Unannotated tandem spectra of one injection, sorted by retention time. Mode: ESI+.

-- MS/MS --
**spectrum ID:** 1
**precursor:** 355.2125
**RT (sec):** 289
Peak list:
107.0873: 100
167.1050: 94
355.2108: 93
259.1672: 59
326.0051: 58
96.9973: 56
168.1133: 56
353.6979: 48
109.0609: 44
319.2245: 44
125.0961: 40
265.1184: 40
353.2574: 39
353.1933: 38
353.2340: 37
171.1004: 36
201.1286: 36
239.0497: 36
249.1810: 36
199.0618: 36
353.2458: 33
166.1216: 33
231.1734: 33
248.2029: 33
277.2135: 33
338.2427: 33
345.1659: 33
197.0949: 32
271.0717: 32
311.2267: 32
176.1169: 31
122.1080: 30
217.1417: 30
325.1083: 27
225.1857: 26
335.1822: 25

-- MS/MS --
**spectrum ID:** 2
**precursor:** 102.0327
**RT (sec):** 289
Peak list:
88.0209: 100
95.9682: 71
92.1013: 64
97.5306: 57
90.5133: 56

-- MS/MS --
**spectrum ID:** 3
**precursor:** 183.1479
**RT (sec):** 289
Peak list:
156.1385: 100
183.1451: 94
141.9569: 50
99.0818: 42
165.0903: 42
130.9689: 39
143.9904: 34
141.9818: 29

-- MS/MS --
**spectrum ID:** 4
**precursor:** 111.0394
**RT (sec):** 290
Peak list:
99.0122: 100
87.0128: 58
88.0250: 58
95.0628: 52
109.0359: 46
91.0511: 18

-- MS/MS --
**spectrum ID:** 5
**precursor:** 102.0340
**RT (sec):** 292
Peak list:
79.0182: 100
97.0325: 78
88.0227: 73

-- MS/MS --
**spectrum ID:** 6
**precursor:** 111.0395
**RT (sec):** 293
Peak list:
87.0032: 100
91.0056: 50
111.0399: 49
88.0227: 42
99.0224: 40
100.0299: 34

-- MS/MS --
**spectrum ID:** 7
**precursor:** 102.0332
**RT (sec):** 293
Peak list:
97.0266: 100
88.0236: 78
91.0265: 38
84.9611: 29
92.0707: 29

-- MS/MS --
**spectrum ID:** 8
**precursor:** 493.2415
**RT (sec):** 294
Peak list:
493.2435: 100
265.1449: 11
260.1024: 10
348.2455: 9
135.0752: 9
123.0765: 9
223.1379: 9
398.9877: 8
409.2219: 8
121.1039: 8
189.1183: 8
329.1280: 8
491.2699: 8
140.0742: 8
269.1440: 8
245.1430: 7
245.1773: 7
482.1038: 7
191.1428: 7
196.1276: 7
417.2679: 7
131.0940: 7
204.0714: 7
395.2678: 7
251.0894: 7
404.9383: 7
430.3059: 7
181.1196: 7
396.2011: 7
433.2287: 7
463.8256: 7
470.0974: 7
261.1937: 7
378.2661: 7
437.1744: 7
440.2390: 6

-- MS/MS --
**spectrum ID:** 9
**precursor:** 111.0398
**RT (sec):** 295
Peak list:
88.0171: 100
99.0184: 92
87.0036: 88
97.0325: 85
98.0200: 82
91.9468: 53
100.8707: 33

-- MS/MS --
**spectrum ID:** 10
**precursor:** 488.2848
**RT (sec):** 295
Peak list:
453.2516: 100
227.1305: 51
111.1154: 47
246.1414: 47
93.0692: 37
183.0967: 36
123.0809: 34
225.1499: 34
203.1778: 33
485.6853: 33
165.1263: 32
191.1208: 32
141.0547: 32
271.1534: 32
180.1043: 31
139.0760: 31
266.1292: 31
355.0825: 31
119.0497: 28
307.2415: 27
485.2604: 27
207.1328: 26
445.1662: 26
109.1024: 25
97.0286: 25
433.2594: 25
324.2199: 24
167.1069: 24
253.1506: 24
375.2216: 24
435.2728: 24
453.3278: 24
233.1179: 23
350.1810: 23
471.3439: 23
209.0944: 22

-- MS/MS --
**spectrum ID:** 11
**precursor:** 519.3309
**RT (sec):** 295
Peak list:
519.3234: 100
517.2680: 54
123.1118: 48
275.0827: 48
139.0362: 47
269.0885: 47
346.7003: 46
125.0938: 45
160.0869: 45
249.1872: 45
151.1160: 44
133.0634: 43
140.0719: 42
251.1177: 41
101.0625: 40
324.2987: 40
97.0658: 39
445.2501: 39
162.0751: 38
325.1620: 37
347.2001: 36
498.6778: 35
516.3446: 35
517.3093: 35
431.1971: 35
241.1535: 34
165.1289: 33
446.2155: 33
484.3019: 33
507.4974: 33
406.2394: 33
112.0920: 32
268.1306: 32
392.1123: 32
413.2209: 32
508.2904: 32

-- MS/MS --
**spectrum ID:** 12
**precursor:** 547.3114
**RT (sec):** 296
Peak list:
529.3010: 100
373.2230: 65
530.3047: 62
213.1122: 60
387.1977: 56
526.9952: 55
227.1306: 46
369.2289: 46
513.2986: 46
175.0948: 44
341.1912: 44
360.2239: 44
157.0854: 35
388.2563: 33
547.3102: 32
214.1379: 32
167.0864: 31
367.1368: 31
544.3415: 31
282.1606: 30
509.5015: 29
531.3085: 29
281.1697: 29
352.2563: 29
115.9575: 28
266.1488: 28
423.9380: 28
125.0939: 28
177.1261: 28
538.7075: 28
214.1146: 27
211.1145: 27
359.1587: 27
111.0798: 26
369.1907: 26
171.0984: 26

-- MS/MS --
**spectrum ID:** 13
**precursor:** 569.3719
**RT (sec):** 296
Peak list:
567.3275: 100
280.1606: 66
403.0764: 65
551.3495: 61
566.3707: 61
295.1257: 59
553.3538: 59
519.5027: 58
239.1420: 57
167.0813: 57
213.1093: 57
388.2446: 56
425.1586: 56
217.1621: 55
452.2620: 55
478.2880: 55
257.1868: 54
263.0573: 53
381.2343: 52
189.1145: 51
367.0759: 51
279.0968: 50
365.1740: 50
501.3363: 50
519.3351: 50
539.5106: 50
367.1749: 49
381.1905: 49
249.1465: 48
171.1139: 47
409.1940: 47
153.0872: 45
166.0935: 45
415.2295: 44
533.2904: 44
238.2789: 43

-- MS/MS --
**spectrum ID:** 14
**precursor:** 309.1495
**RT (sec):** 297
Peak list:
309.1519: 100
235.0743: 21
137.0590: 20
162.0667: 16
105.0726: 15
252.0754: 13
219.0825: 11
119.0846: 10
172.0802: 10
210.1221: 10
227.1411: 10
287.0673: 10
290.1788: 10
307.1582: 9
158.8695: 9
177.0522: 9
147.0804: 9
282.1274: 9
171.0179: 8
236.0790: 8
107.0524: 8
115.0538: 8
125.0562: 8
145.0708: 8
159.0775: 8
162.0930: 8
227.1022: 8
133.0653: 8
161.0687: 8
234.0205: 8
91.0570: 7
268.1162: 7
255.1051: 7
307.1930: 7
153.0578: 7
175.0750: 7

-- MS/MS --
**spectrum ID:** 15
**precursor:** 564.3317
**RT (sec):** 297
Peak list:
562.3032: 100
365.1362: 83
215.1894: 80
493.2832: 75
543.3224: 73
359.2192: 71
194.0952: 69
195.1074: 69
440.1477: 69
511.3162: 69
153.0898: 68
187.0943: 68
284.1679: 66
225.1620: 64
393.2472: 64
405.1707: 63
295.2318: 60
297.0895: 60
465.3386: 60
467.2145: 60
411.7397: 59
203.1440: 57
268.1310: 57
199.1461: 56
547.3008: 56
380.2409: 55
421.2655: 54
547.3660: 54
309.1997: 53
327.1657: 53
343.1967: 52
510.3547: 52
118.9848: 51
217.0862: 51
355.2102: 51
81.0690: 50

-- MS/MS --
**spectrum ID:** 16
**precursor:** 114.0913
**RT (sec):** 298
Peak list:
114.0919: 100
113.0179: 14

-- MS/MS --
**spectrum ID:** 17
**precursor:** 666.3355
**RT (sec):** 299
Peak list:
666.3334: 100
649.3003: 60
389.1774: 56
649.3162: 46
173.0882: 43
650.3046: 43
651.3146: 42
489.6937: 39
293.1709: 38
575.3458: 36
308.2425: 35
157.0854: 33
228.1608: 32
214.1146: 31
171.1010: 30
201.1343: 30
295.1975: 30
184.0745: 29
268.1210: 29
475.2711: 29
365.2309: 29
475.3058: 29
247.1673: 28
365.1224: 28
434.2036: 28
607.3111: 28
610.3611: 28
285.1001: 28
415.2367: 28
605.3335: 28
296.0690: 27
602.8611: 27
255.0901: 27
168.1494: 26
185.1171: 26
501.3140: 26

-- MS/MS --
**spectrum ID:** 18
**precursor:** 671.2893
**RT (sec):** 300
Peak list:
671.2952: 100
227.1350: 31
323.1490: 29
560.3199: 26
669.2872: 25
316.2838: 24
317.2917: 24
566.1181: 24
173.0986: 22
233.0833: 22
357.2661: 21
433.2637: 21
167.0736: 20
487.3912: 20
356.3057: 20
463.2822: 19
207.1002: 18
257.1485: 18
279.0370: 18
161.1325: 18
488.1728: 18
613.3814: 18
485.2300: 17
535.3306: 17
289.1085: 17
305.1370: 17
360.1879: 17
618.2258: 17
657.4297: 17
172.1140: 17
453.2349: 17
575.9611: 17
280.2604: 16
413.1847: 16
483.2876: 16
619.3829: 16

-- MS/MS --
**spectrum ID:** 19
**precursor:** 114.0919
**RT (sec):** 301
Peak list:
114.0930: 100
96.0801: 24
77.9756: 18
80.0679: 16

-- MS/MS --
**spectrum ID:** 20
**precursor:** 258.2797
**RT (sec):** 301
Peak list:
258.2813: 100
111.1175: 13
138.8605: 10
217.0333: 10
235.1073: 10
224.1726: 9
242.1487: 9
171.1192: 9
223.1232: 7
84.0875: 7
225.1142: 6
164.0807: 5
164.0425: 4
202.8040: 2

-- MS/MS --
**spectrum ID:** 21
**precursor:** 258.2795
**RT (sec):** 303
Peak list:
258.2786: 100
211.2068: 13
249.0836: 13
105.0705: 10
244.0797: 10
201.0976: 10
149.0944: 9
125.0938: 9
113.0982: 9
203.0814: 9
256.1261: 8
111.1133: 7
197.0362: 7
242.1919: 7

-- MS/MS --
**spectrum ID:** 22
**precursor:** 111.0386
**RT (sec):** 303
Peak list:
87.0073: 100
88.0190: 78
99.1372: 77
91.0246: 74
99.0147: 66
96.0344: 23

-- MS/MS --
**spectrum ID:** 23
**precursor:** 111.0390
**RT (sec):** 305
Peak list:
98.5123: 100
95.5169: 29
90.5284: 28
88.0198: 27
108.5322: 27
99.5335: 21
99.0106: 13
87.3581: 11
101.4426: 11

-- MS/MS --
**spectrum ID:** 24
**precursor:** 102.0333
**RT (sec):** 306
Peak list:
88.0217: 100
79.0201: 64
97.0329: 58

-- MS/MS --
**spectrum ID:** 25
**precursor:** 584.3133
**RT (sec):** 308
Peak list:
227.1301: 100
584.3200: 69
395.2072: 42
409.2355: 40
245.0685: 39
277.1342: 38
153.1365: 38
222.0851: 36
255.1220: 36
141.0949: 35
171.0993: 35
269.1409: 35
448.2505: 34
297.1305: 34
565.2814: 34
128.1046: 32
167.1045: 32
242.0405: 31
382.1892: 31
564.2373: 31
569.3677: 31
178.0640: 30
189.1091: 29
205.1208: 29
394.1661: 29
551.4523: 29
581.2713: 29
538.1310: 29
582.1082: 29
275.1983: 28
417.2316: 28
349.2147: 28
380.2214: 28
397.2084: 28
427.2764: 28
177.0918: 27

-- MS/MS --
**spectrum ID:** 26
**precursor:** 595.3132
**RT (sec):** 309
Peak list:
595.3125: 100
593.3317: 32
137.0603: 28
266.9245: 27
245.1299: 25
335.2041: 22
125.0984: 22
217.1183: 22
586.3799: 22
109.0983: 21
290.1912: 21
446.1485: 21
369.2310: 20
394.2332: 20
291.1661: 20
249.1560: 20
352.1967: 20
290.1438: 19
540.5270: 18
99.0798: 18
172.1036: 18
193.1214: 18
401.2264: 18
123.0809: 17
205.1264: 17
171.0776: 17
227.1440: 17
257.1422: 16
271.0292: 16
435.2108: 16
575.2982: 16
193.1021: 16
350.2407: 15
390.6731: 15
421.1837: 15
577.2548: 15

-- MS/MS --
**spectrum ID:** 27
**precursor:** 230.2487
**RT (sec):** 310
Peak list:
230.2503: 100
212.2353: 22
176.1485: 13
155.1034: 11
227.0960: 10
157.0854: 7
165.1928: 4

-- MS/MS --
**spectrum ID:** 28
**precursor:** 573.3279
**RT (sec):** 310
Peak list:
369.2245: 100
243.1303: 94
537.3478: 81
229.1426: 75
413.2146: 73
419.2398: 61
232.1326: 60
211.1309: 58
515.1845: 58
235.1926: 57
414.2158: 54
501.2738: 54
555.3163: 54
248.9802: 53
296.2093: 52
388.2367: 51
469.8821: 51
520.2913: 49
368.2537: 48
425.2036: 48
227.1257: 47
183.0322: 46
427.2269: 46
485.7249: 46
82.0168: 46
163.1170: 46
228.9993: 46
233.1484: 46
279.1731: 46
283.0361: 46
307.1927: 46
126.0272: 45
228.1307: 45
530.3196: 45
556.3221: 45
97.0983: 44

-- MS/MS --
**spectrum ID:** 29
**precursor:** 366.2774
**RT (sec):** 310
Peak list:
156.0779: 100
366.2774: 51
139.1136: 26
199.0646: 26
323.2221: 26
324.1270: 26
162.1359: 24
319.1527: 24
101.9859: 24
235.0494: 24
344.2727: 23
157.0953: 23
332.2370: 21
304.2001: 20
199.1039: 20
242.1054: 20
275.1557: 20
219.0264: 18
95.0842: 16
315.1600: 16
348.2790: 16
123.0765: 15
251.1241: 15
237.0958: 14
351.2458: 12
332.2624: 11
269.2810: 9
109.9075: 8
99.0818: 5
186.9256: 5
344.1473: 2

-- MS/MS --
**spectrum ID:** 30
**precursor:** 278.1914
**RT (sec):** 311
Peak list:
191.0880: 100
238.1101: 70
138.1352: 53
237.1326: 52
219.1030: 46
115.0068: 45
212.9932: 42
109.1024: 40
173.0803: 37
239.1635: 37
219.1412: 36
225.1470: 35
261.1841: 35
149.1382: 34
81.1012: 6

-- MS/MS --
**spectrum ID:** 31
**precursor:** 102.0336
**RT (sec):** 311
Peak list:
97.0282: 100
88.0238: 94
79.0182: 52
91.0303: 38
100.0060: 22
100.0776: 18

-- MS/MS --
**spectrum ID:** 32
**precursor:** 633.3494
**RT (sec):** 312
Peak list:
415.2251: 100
171.1016: 53
101.0588: 48
569.3378: 46
195.0654: 40
579.3481: 40
89.0421: 39
427.2349: 36
253.0683: 36
579.3098: 35
245.1523: 33
243.1239: 33
297.1781: 32
125.0938: 32
139.1088: 31
121.1083: 30
222.0878: 30
413.2248: 30
445.1702: 30
311.1353: 30
289.2975: 29
213.1062: 28
315.1174: 28
429.2671: 28
630.4495: 28
278.1740: 28
180.1176: 27
181.1222: 27
287.1646: 27
580.3055: 27
337.2013: 27
577.3423: 27
173.0932: 26
600.3398: 26
602.3775: 26
227.1279: 26

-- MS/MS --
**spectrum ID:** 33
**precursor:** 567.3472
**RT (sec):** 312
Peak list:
409.2217: 100
529.3372: 84
565.3022: 76
567.3518: 72
245.1387: 63
360.2367: 63
227.1306: 61
547.3726: 49
331.0566: 48
183.1004: 45
388.2442: 44
343.7599: 44
191.1400: 42
171.1068: 41
359.2593: 41
387.2442: 41
106.0037: 40
392.9628: 39
425.2402: 39
377.9412: 38
189.0975: 38
245.0807: 38
399.1901: 37
299.1347: 36
359.2486: 36
429.1600: 36
199.1290: 34
138.0954: 34
195.1460: 34
263.0764: 34
465.7755: 34
213.1178: 33
365.1546: 33
565.3685: 33
159.1174: 32
383.1942: 32

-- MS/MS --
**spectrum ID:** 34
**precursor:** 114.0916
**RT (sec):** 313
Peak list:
114.0919: 100
113.8456: 16
113.0601: 15
113.9687: 12
114.1418: 7
114.1258: 6

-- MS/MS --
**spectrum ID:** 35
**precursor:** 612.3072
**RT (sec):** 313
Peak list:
612.3057: 100
423.1997: 24
211.0940: 22
223.1378: 17
370.2359: 16
424.2087: 16
195.1432: 15
577.2808: 15
280.1669: 15
205.1234: 14
227.1275: 14
207.0983: 14
214.1231: 14
220.1398: 14
592.2136: 14
256.1515: 13
579.3577: 13
335.1819: 13
575.2785: 13
262.1486: 13
271.1075: 13
437.2097: 13
578.3867: 13
604.7999: 13
177.1048: 12
348.1897: 12
417.2148: 12
590.6955: 12
189.0897: 12
500.2547: 12
259.1510: 12
177.1577: 11
197.0696: 11
229.1646: 11
243.0433: 11
295.1596: 11

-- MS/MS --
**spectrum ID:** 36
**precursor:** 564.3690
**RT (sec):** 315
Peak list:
562.3474: 100
529.3586: 44
215.1339: 40
220.1783: 40
155.1058: 39
149.0581: 37
237.1172: 34
245.1400: 34
419.2519: 33
497.3780: 33
287.1681: 32
397.7062: 32
140.0695: 31
221.1587: 31
252.1395: 31
293.1415: 31
492.2440: 31
517.1174: 31
133.1036: 31
161.0997: 30
216.1381: 30
227.1379: 30
285.1369: 30
189.1008: 30
235.0768: 30
277.1374: 30
337.1102: 30
388.2327: 30
412.1992: 30
522.3020: 29
492.2969: 28
531.4418: 28
544.7919: 28
211.2126: 28
351.1825: 28
531.1668: 28

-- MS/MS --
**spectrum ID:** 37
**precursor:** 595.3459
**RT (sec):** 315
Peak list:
595.3454: 100
593.3415: 45
227.1320: 42
539.3353: 41
495.0578: 38
521.2760: 36
145.1043: 33
231.1282: 31
579.3207: 29
211.1001: 29
221.1263: 29
148.1082: 28
351.2139: 28
521.3441: 28
574.3402: 28
565.2199: 27
167.0916: 27
557.3876: 27
183.1008: 26
257.1486: 26
455.3069: 26
165.1009: 26
123.0413: 25
125.0939: 25
374.9678: 25
382.6713: 25
159.8658: 25
213.0339: 25
389.2363: 25
229.1529: 24
245.1363: 24
405.1466: 24
155.0910: 23
391.1133: 23
455.1924: 23
558.3736: 23

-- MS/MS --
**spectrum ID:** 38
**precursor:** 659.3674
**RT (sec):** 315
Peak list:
657.3656: 100
623.3472: 88
453.2519: 72
227.1227: 59
605.3287: 54
455.2475: 53
145.1187: 49
642.3737: 49
169.0684: 49
93.1172: 47
640.3520: 47
404.1748: 45
418.2270: 45
201.1908: 44
504.3007: 43
151.1087: 43
219.0707: 43
127.0739: 41
191.1072: 41
569.3819: 41
192.1282: 41
101.0645: 40
606.3266: 39
184.0719: 37
447.2242: 37
203.1411: 36
336.1475: 36
342.1588: 36
408.2496: 36
228.1278: 35
232.0691: 35
311.2094: 35
519.0815: 35
589.1898: 35
171.1028: 34
295.1907: 34

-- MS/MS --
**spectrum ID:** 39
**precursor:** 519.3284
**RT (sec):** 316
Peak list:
519.3290: 100
333.0892: 66
171.1244: 58
363.2468: 58
451.3114: 54
299.1969: 53
139.0504: 52
398.1823: 52
145.1067: 51
310.9779: 51
371.1703: 50
299.1625: 50
464.1770: 50
139.1114: 49
349.2035: 49
233.1393: 48
417.9750: 48
471.3442: 48
373.2375: 45
132.1135: 43
149.0921: 41
333.1582: 41
455.2433: 40
504.1490: 40
109.1004: 38
305.1753: 38
435.1611: 38
504.7383: 37
351.2422: 36
485.2520: 36
231.1796: 35
398.0990: 35
390.2174: 34
262.9349: 33
303.2336: 33
517.2884: 33

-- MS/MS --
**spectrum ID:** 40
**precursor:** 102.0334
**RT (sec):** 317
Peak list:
90.5238: 100
88.0254: 73
97.0442: 33
91.0910: 15

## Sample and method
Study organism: Homo sapiens
Acquired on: maXis
Preparation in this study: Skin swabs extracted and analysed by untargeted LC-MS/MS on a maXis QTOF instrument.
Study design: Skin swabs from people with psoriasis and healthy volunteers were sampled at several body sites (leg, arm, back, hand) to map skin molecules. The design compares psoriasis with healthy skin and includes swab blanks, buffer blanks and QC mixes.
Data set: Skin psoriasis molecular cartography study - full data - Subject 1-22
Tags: Skin, Psoriasis
